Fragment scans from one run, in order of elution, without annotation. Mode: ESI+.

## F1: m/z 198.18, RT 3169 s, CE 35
-----
96.86|100
82.82|99
80.92|54
180.03|52
94.92|51
68.83|50
120.96|48
106.94|45
92.83|42
113.93|36
99.97|35
110.90|33
127.93|28
134.88|25
71.87|24
124.98|23
78.88|20
85.89|18
151.98|16
108.83|12
124.09|12
138.99|12
66.80|12
181.09|11
156.05|11
163.03|10
169.99|10
70.93|10
153.98|10
84.99|10
138.06|9
70.07|8
99.30|7
109.93|6
142.13|6
107.96|5
-----

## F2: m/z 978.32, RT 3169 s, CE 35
-----
862.10|100
592.23|68
867.34|50
918.33|45
954.32|45
933.42|36
555.03|32
816.40|31
621.27|26
628.60|20
849.04|20
941.49|18
653.40|16
-----

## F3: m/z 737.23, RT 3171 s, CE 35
-----
369.09|100
369.97|81
207.02|35
720.17|24
352.03|21
351.18|15
596.75|7
208.02|6
386.22|6
715.06|6
273.38|6
576.08|4
709.37|4
-----

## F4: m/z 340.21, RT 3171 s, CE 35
-----
322.25|100
209.00|99
167.08|44
304.25|35
276.20|28
294.22|19
191.09|14
256.11|14
321.64|13
238.10|11
131.98|11
323.20|6
-----

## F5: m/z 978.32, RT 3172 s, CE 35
-----
960.50|100
780.64|51
668.19|45
804.09|35
942.05|33
697.96|32
535.28|31
947.85|30
831.84|27
738.21|25
778.46|19
725.25|19
762.45|17
624.23|15
897.66|9
735.07|9
779.27|8
-----

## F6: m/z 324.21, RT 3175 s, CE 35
-----
268.09|100
212.08|4
-----

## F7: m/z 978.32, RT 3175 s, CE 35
-----
629.70|100
696.70|80
665.23|80
902.11|41
602.25|39
959.26|37
796.36|22
474.14|22
-----

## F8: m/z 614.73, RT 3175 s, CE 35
-----
467.22|100
595.80|28
462.15|26
596.45|26
325.12|17
578.47|17
579.30|16
570.48|15
453.37|14
391.54|13
597.23|13
460.50|12
550.82|11
571.89|11
451.23|10
232.15|10
331.24|10
507.98|9
179.09|9
473.34|9
476.42|8
412.12|8
530.23|7
492.10|7
498.86|6
387.28|6
525.54|6
486.15|6
535.40|6
565.45|6
491.34|6
287.30|6
507.33|6
356.00|5
556.95|5
358.11|5
-----

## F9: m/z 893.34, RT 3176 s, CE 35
-----
875.12|100
843.03|28
825.29|13
770.47|8
857.30|7
856.65|7
839.25|6
861.29|6
713.28|5
672.29|4
674.67|4
-----

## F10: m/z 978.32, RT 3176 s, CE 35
-----
870.10|100
946.91|70
596.23|52
960.99|52
918.98|50
629.87|46
589.29|41
978.46|35
961.69|26
691.18|23
921.26|20
533.06|16
591.10|13
829.35|12
-----

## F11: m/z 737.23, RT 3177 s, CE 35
-----
369.08|100
351.10|22
207.02|18
718.23|8
291.25|5
662.30|4
-----

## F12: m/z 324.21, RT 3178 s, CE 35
-----
268.11|100
-----

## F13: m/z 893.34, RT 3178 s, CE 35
-----
875.21|100
861.08|10
843.25|10
839.08|9
754.34|6
699.32|5
770.34|5
857.33|5
-----

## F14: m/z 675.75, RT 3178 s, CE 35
-----
657.13|100
485.20|29
663.61|28
655.19|25
268.91|22
437.01|20
448.94|20
647.14|20
621.31|17
630.89|16
651.82|15
613.09|13
659.08|11
631.56|11
342.44|11
585.45|10
512.04|10
455.25|10
299.10|9
487.22|9
552.79|8
616.42|8
578.96|7
529.25|7
324.98|7
639.79|7
449.98|6
457.74|6
403.77|6
627.00|5
480.71|5
559.00|5
577.26|5
643.28|5
658.07|5
309.94|4
-----

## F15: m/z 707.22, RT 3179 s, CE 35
-----
369.14|100
339.07|91
207.08|53
688.42|25
694.68|20
698.71|12
689.24|12
584.31|11
661.02|10
616.22|8
665.25|8
427.03|7
513.38|7
608.16|6
611.49|6
626.84|6
321.06|6
459.38|5
663.65|5
401.22|5
351.08|5
379.15|5
355.18|4
534.69|4
383.20|4
662.10|4
-----

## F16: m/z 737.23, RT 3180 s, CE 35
-----
369.07|100
207.13|24
350.94|15
692.57|10
574.95|8
718.51|7
700.91|7
693.25|6
721.69|5
368.47|5
616.32|4
-----

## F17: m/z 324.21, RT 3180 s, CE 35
-----
268.11|100
-----

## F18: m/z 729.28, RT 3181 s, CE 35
-----
627.89|100
683.08|92
548.08|75
710.22|70
667.52|68
271.95|54
681.28|53
614.56|45
693.30|44
608.22|44
658.10|44
312.97|41
370.39|40
580.21|39
700.83|33
606.52|32
596.72|31
683.85|30
610.96|30
720.14|28
335.14|27
711.24|23
388.57|23
373.47|22
429.33|21
555.63|20
669.26|18
385.07|18
349.20|17
562.10|17
485.43|16
533.28|14
368.86|13
330.26|13
557.21|13
355.17|12
-----

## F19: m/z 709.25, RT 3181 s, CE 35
-----
691.17|100
672.97|66
690.36|51
651.24|44
674.57|43
320.36|32
340.17|30
369.25|29
549.30|23
547.07|23
575.45|23
407.43|22
427.49|21
321.30|20
419.17|19
494.69|17
647.48|17
557.52|17
563.50|16
560.99|16
307.35|16
385.24|15
655.22|15
662.55|15
515.06|14
679.24|14
207.13|14
468.84|12
209.03|12
431.09|11
587.99|10
610.34|10
685.04|10
459.32|9
520.50|9
660.88|9
-----

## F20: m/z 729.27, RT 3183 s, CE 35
-----
700.38|100
711.36|61
425.07|49
506.27|46
218.98|40
603.25|36
575.32|34
669.71|31
697.45|30
623.41|30
522.37|29
549.01|28
541.19|25
463.40|24
467.02|23
595.09|23
684.15|22
597.15|21
518.51|21
514.45|20
577.92|20
598.41|18
560.42|18
710.38|17
624.28|16
413.29|14
557.12|14
608.28|13
545.38|13
606.28|12
403.35|11
649.47|11
224.97|11
433.35|10
342.35|10
370.22|9
-----

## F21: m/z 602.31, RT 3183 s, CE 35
-----
473.20|100
277.24|34
455.27|10
370.20|7
584.34|5
-----

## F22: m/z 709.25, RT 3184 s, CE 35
-----
690.64|100
207.04|43
678.60|38
691.36|32
689.13|30
323.11|28
467.61|26
617.42|25
499.36|21
593.06|21
340.93|20
246.06|18
517.28|17
610.11|16
497.26|15
322.02|15
677.48|15
442.99|14
654.21|14
399.33|12
369.71|12
709.58|12
559.37|12
650.27|12
529.51|11
338.31|11
679.59|11
562.44|11
485.54|10
381.90|10
345.08|10
310.28|9
665.54|8
507.47|7
572.23|6
556.99|6
-----

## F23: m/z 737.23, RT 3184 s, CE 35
-----
369.28|100
368.68|40
575.09|34
638.55|26
350.94|26
718.35|19
519.16|16
727.49|15
700.95|14
206.95|13
658.46|13
315.17|11
639.97|10
692.59|10
719.24|9
723.92|8
500.53|7
693.36|6
383.05|6
673.25|5
725.08|5
371.04|5
651.68|5
721.48|4
555.30|4
691.15|4
218.26|4
-----

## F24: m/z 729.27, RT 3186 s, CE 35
-----
711.90|100
585.53|89
567.40|84
674.49|64
710.56|61
697.42|55
653.94|46
701.74|41
684.31|37
565.60|37
359.24|32
317.02|31
512.41|28
606.36|28
365.16|28
590.46|26
711.28|26
549.52|25
691.05|24
344.82|22
644.78|21
356.37|20
408.90|19
531.10|18
492.56|16
279.85|15
696.55|15
349.50|14
337.18|14
366.99|14
340.10|14
347.35|13
591.16|12
648.57|12
441.00|12
605.69|12
-----

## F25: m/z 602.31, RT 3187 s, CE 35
-----
473.17|100
277.14|34
370.17|9
438.15|8
456.08|7
455.23|6
584.15|5
527.40|4
-----

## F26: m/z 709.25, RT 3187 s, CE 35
-----
690.36|100
691.30|72
322.21|72
677.96|56
694.89|47
206.96|44
646.64|42
696.39|41
546.90|38
583.80|33
577.73|28
643.11|27
290.98|25
385.13|25
634.96|24
672.82|23
457.28|22
653.71|22
610.47|21
364.88|20
333.15|20
575.43|18
341.48|18
323.03|17
505.20|17
665.10|17
382.21|14
485.01|14
417.47|13
661.03|13
389.09|11
655.32|10
468.22|10
469.22|9
254.93|9
339.84|7
-----

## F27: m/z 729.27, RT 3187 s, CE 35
-----
698.35|100
632.31|80
711.25|60
631.17|58
700.27|49
609.61|47
657.30|45
580.25|38
693.48|35
667.04|32
601.67|32
585.98|31
500.55|30
670.59|27
599.95|26
712.23|26
567.68|25
436.01|23
705.21|23
398.35|22
569.49|21
296.90|19
341.91|17
412.18|17
607.49|16
668.76|14
539.59|13
299.15|13
568.84|12
710.50|11
307.40|10
456.21|8
-----

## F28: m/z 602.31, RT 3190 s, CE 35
-----
473.16|100
277.23|41
370.30|9
438.16|8
455.30|6
584.35|6
456.04|6
-----

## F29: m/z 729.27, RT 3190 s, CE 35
-----
697.33|100
527.27|87
685.27|76
711.63|75
437.18|75
712.42|68
554.44|58
652.19|45
421.11|42
310.15|42
224.84|42
668.31|41
394.00|41
614.43|39
671.05|39
701.08|35
441.16|34
639.82|33
716.08|31
625.16|30
351.19|30
368.31|30
325.27|30
505.07|28
686.65|23
516.98|23
567.42|23
412.84|18
339.35|16
391.87|16
583.29|15
608.14|15
469.30|15
370.26|14
571.19|14
327.26|14
-----

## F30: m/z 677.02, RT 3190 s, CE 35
-----
339.28|100
658.29|80
659.26|64
284.87|25
592.11|25
531.44|23
596.35|20
383.33|20
353.29|17
292.74|15
577.17|14
270.31|14
579.39|13
654.75|12
554.00|12
633.21|12
630.07|12
601.81|12
535.04|11
309.23|10
447.24|10
641.67|10
529.32|10
513.01|10
640.09|10
349.03|8
544.35|8
497.16|8
537.19|8
398.96|8
321.17|7
578.43|5
-----

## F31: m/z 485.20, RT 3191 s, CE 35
-----
235.10|100
309.28|69
217.02|61
199.16|46
291.07|36
448.68|28
189.02|25
467.34|23
439.15|22
466.50|22
195.19|19
171.14|18
403.18|17
214.74|16
296.72|16
377.08|14
206.95|13
387.20|13
351.29|12
174.92|12
273.11|12
449.45|11
156.96|11
343.11|10
441.54|9
424.59|9
305.07|9
222.83|9
282.04|9
281.09|8
310.28|8
368.40|7
371.11|7
160.89|7
399.95|7
427.10|7
-----

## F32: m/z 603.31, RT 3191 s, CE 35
-----
474.22|100
278.22|22
473.27|19
456.18|11
585.16|9
457.02|9
277.26|7
559.47|6
371.27|5
594.19|4
-----

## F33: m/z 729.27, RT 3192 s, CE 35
-----
677.74|100
694.33|77
592.07|65
585.80|60
410.42|59
633.34|55
564.00|52
500.37|50
632.51|50
685.23|49
331.33|48
413.24|48
579.34|42
521.14|41
684.41|37
386.31|37
705.62|37
643.13|35
550.06|34
569.32|29
443.36|29
712.33|29
711.54|22
629.45|22
509.53|22
682.40|22
369.01|21
329.45|19
631.84|19
672.58|19
697.35|18
275.41|16
655.91|14
693.46|14
655.22|14
710.35|12
-----

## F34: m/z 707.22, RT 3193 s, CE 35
-----
369.14|100
689.20|100
207.05|79
338.85|41
368.47|23
661.91|16
685.33|15
610.68|15
556.16|12
573.22|12
411.20|11
383.13|11
649.37|10
247.05|9
516.87|8
679.32|8
707.47|8
538.18|7
527.41|7
660.48|7
325.24|7
492.47|7
396.32|6
623.70|6
609.58|6
634.64|5
670.74|5
544.82|4
-----

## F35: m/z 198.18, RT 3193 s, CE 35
-----
96.81|100
82.85|86
106.92|49
120.99|48
92.90|44
110.87|43
180.05|43
68.87|41
80.86|38
94.97|37
113.96|32
99.90|28
128.04|28
135.04|25
78.92|23
85.89|21
151.88|20
155.99|18
66.83|17
84.82|16
124.99|16
163.10|13
110.12|12
169.99|11
71.95|11
70.85|9
108.89|9
181.11|9
139.06|8
122.95|8
69.85|8
124.04|8
138.03|7
153.96|6
141.98|6
198.09|5
-----

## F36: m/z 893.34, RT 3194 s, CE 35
-----
875.21|100
861.20|58
843.31|43
699.32|21
720.33|16
770.10|14
839.27|11
857.11|9
752.22|7
722.19|7
825.35|7
694.44|5
738.00|4
-----

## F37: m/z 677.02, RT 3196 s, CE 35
-----
658.48|100
631.24|97
339.23|78
631.94|64
632.94|47
515.16|44
641.14|43
647.73|41
428.37|39
368.98|35
602.45|34
662.43|33
436.20|31
479.93|31
421.20|29
608.96|28
451.02|28
629.35|27
556.33|27
529.38|26
515.92|25
547.27|24
569.21|23
639.90|23
574.46|23
614.91|22
483.28|21
359.40|19
612.06|18
531.75|18
622.93|18
530.08|17
617.33|16
310.10|16
516.85|15
343.02|15
-----

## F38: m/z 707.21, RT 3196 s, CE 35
-----
369.10|100
339.21|53
688.35|40
626.86|35
207.05|28
685.27|26
645.11|16
602.15|13
351.34|13
572.34|13
247.11|12
698.33|12
539.48|10
233.10|9
599.23|9
224.82|9
290.92|8
369.99|8
300.93|8
545.12|8
671.41|8
642.54|8
321.34|8
392.10|8
640.88|7
335.47|7
273.17|6
679.97|6
330.07|6
516.82|6
538.32|5
678.42|5
236.84|5
689.25|5
542.14|5
340.25|4
-----

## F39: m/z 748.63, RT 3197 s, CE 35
-----
688.42|100
716.34|82
730.29|81
659.09|62
704.26|62
596.77|50
732.03|47
727.54|39
391.20|35
563.24|29
625.40|29
606.29|27
618.61|24
328.81|23
720.57|22
526.46|22
466.27|22
587.24|22
668.56|21
694.54|21
732.63|18
684.74|17
488.14|16
730.98|16
632.54|15
585.92|14
712.09|10
627.68|10
511.11|9
711.07|9
339.22|9
-----

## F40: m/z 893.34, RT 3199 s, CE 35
-----
876.10|100
862.19|74
844.17|59
771.18|19
739.26|17
721.12|14
840.30|12
825.97|11
808.25|9
738.13|9
818.74|5
858.06|5
753.17|4
-----

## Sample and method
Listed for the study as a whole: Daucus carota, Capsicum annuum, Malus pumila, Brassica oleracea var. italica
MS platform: LTQ-FT (Thermo Fisher Scientific)
Run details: tissue: shoot; isolate: KDRI2022_SE62_KP005; organism: Brassica rapa var. pekinensis
Project: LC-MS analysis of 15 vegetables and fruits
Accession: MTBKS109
